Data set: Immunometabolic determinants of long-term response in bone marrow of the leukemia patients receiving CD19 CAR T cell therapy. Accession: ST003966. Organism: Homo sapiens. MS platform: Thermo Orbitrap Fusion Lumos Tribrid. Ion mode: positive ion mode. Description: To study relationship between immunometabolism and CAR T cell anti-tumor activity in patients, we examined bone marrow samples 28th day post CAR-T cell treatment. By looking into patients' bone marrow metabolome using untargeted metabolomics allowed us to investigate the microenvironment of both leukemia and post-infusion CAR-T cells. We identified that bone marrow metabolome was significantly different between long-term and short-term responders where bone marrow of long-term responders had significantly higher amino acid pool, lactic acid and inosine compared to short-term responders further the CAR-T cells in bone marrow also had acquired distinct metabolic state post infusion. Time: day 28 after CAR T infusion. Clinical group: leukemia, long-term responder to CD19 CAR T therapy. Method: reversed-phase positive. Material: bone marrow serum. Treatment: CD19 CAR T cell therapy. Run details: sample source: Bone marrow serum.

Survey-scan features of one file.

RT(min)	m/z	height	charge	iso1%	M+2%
0.05	153.127	1.1e6	-	-	-
0.05	125.986	1.1e6	-	-	-
0.05	130.008	1.0e6	-	-	-
0.05	172.977	9.7e5	-	-	-
0.05	154.967	8.8e5	-	-	-
0.05	132.004	8.0e5	-	-	-
0.06	153.998	1.1e6	-	-	-
0.06	165.982	9.4e5	-	-	-
0.07	190.993	2.6e6	-	-	-
0.09	140.982	2.2e6	-	-	-
0.12	130.008	1.3e6	-	-	-
0.14	139.987	8.0e5	-	-	-
0.18	125.986	1.5e6	-	-	-
0.21	125.986	1.5e6	-	-	-
0.22	139.987	8.2e5	1	10	-
0.26	126.136	7.0e5	-	-	-
0.29	141.978	3.5e6	-	-	-
0.29	140.982	2.3e6	-	-	-
0.29	130.008	1.3e6	-	-	-
0.31	126.136	7.8e5	-	-	-
0.31	145.050	7.4e5	-	-	-
0.32	137.987	3.1e6	1	2	4
0.33	128.951	2.1e6	-	-	-
0.40	140.985	6.9e5	-	-	-
0.41	140.982	2.3e6	-	-	-
0.43	126.136	7.9e5	-	-	-
0.44	125.986	1.6e6	1	5	-
0.48	130.008	1.1e6	-	-	-
0.49	126.136	7.8e5	-	-	-
0.53	126.136	8.8e5	-	-	-
0.54	138.986	2.5e6	-	-	-
0.57	128.951	1.6e6	-	-	-
0.60	145.050	8.7e5	-	-	-
0.62	130.966	1.2e6	-	-	-
0.65	235.181	3.2e6	-	-	-
0.69	130.966	1.1e6	-	-	-
0.71	195.123	1.6e6	-	-	-
0.73	138.986	2.3e6	-	-	-
0.73	130.966	1.1e6	-	-	-
0.76	135.945	8.5e5	-	-	-
0.76	239.149	6.8e5	-	-	-
0.77	223.064	1.3e6	-	-	-
0.77	144.961	9.0e5	-	-	-
0.78	116.966	6.5e6	-	-	-
0.78	140.982	2.2e6	-	-	-
0.78	130.966	1.2e6	-	-	-
0.78	145.049	8.1e5	1	8	-
0.78	204.928	7.0e5	-	-	-
0.80	143.997	7.3e5	-	-	-
0.81	123.040	9.8e5	1	15	-
0.83	355.070	5.8e6	1	27	18
0.83	263.947	2.0e6	1	19	20
0.83	237.948	1.1e6	-	-	-
0.83	212.936	9.3e5	1	22	36
0.83	146.030	8.4e5	-	-	-
0.84	137.987	2.2e6	-	-	-
0.84	100.024	1.4e6	1	15	23
0.84	129.020	4.7e6	1	10	4
0.84	111.009	4.3e6	1	7	5
0.84	242.000	1.2e6	-	-	-
0.84	223.989	9.8e5	1	26	31
0.85	143.997	2.0e6	-	-	-
0.85	102.970	2.0e6	-	-	-
0.85	132.998	1.7e6	-	-	-
0.85	235.952	1.5e6	1	19	-
0.85	146.030	1.0e6	1	16	-
0.85	216.951	1.0e6	1	9	-
0.85	167.013	9.9e5	-	-	-
0.85	218.984	8.7e5	-	-	-
0.86	105.003	2.3e6	-	-	-
0.86	156.014	1.6e6	-	-	-
0.87	145.050	7.4e5	-	-	-
0.88	130.086	5.7e6	1	5	-
0.90	220.935	1.2e6	-	-	-
0.90	244.915	8.5e5	-	-	-
0.90	318.938	7.8e5	-	-	-
0.91	204.957	3.4e6	1	10	13
0.91	288.922	3.0e6	-	-	-
0.91	424.896	2.3e6	-	-	-
0.91	492.884	1.6e6	-	-	-
0.92	272.944	6.6e6	1	14	13
0.92	408.919	5.7e6	1	16	15
0.92	680.869	4.9e6	1	24	19
0.92	476.907	4.0e6	1	23	19
0.92	340.932	3.9e6	1	20	14
0.92	764.833	1.9e6	-	-	-
0.92	560.871	1.6e6	-	-	-
0.92	832.820	1.5e6	-	-	-
0.92	631.867	1.4e6	-	-	-
0.92	356.909	1.4e6	-	-	-
0.92	900.807	1.3e6	-	-	-
0.92	726.362	9.2e5	2	116	-
0.93	748.856	5.8e6	1	25	17
0.93	612.882	5.5e6	1	20	15
0.93	544.894	4.4e6	1	21	-
0.93	816.844	4.3e6	1	28	18
0.93	884.831	4.1e6	1	28	21
0.93	759.854	3.1e6	1	23	-
0.93	657.873	3.0e6	1	29	-
0.93	691.866	2.9e6	1	43	-
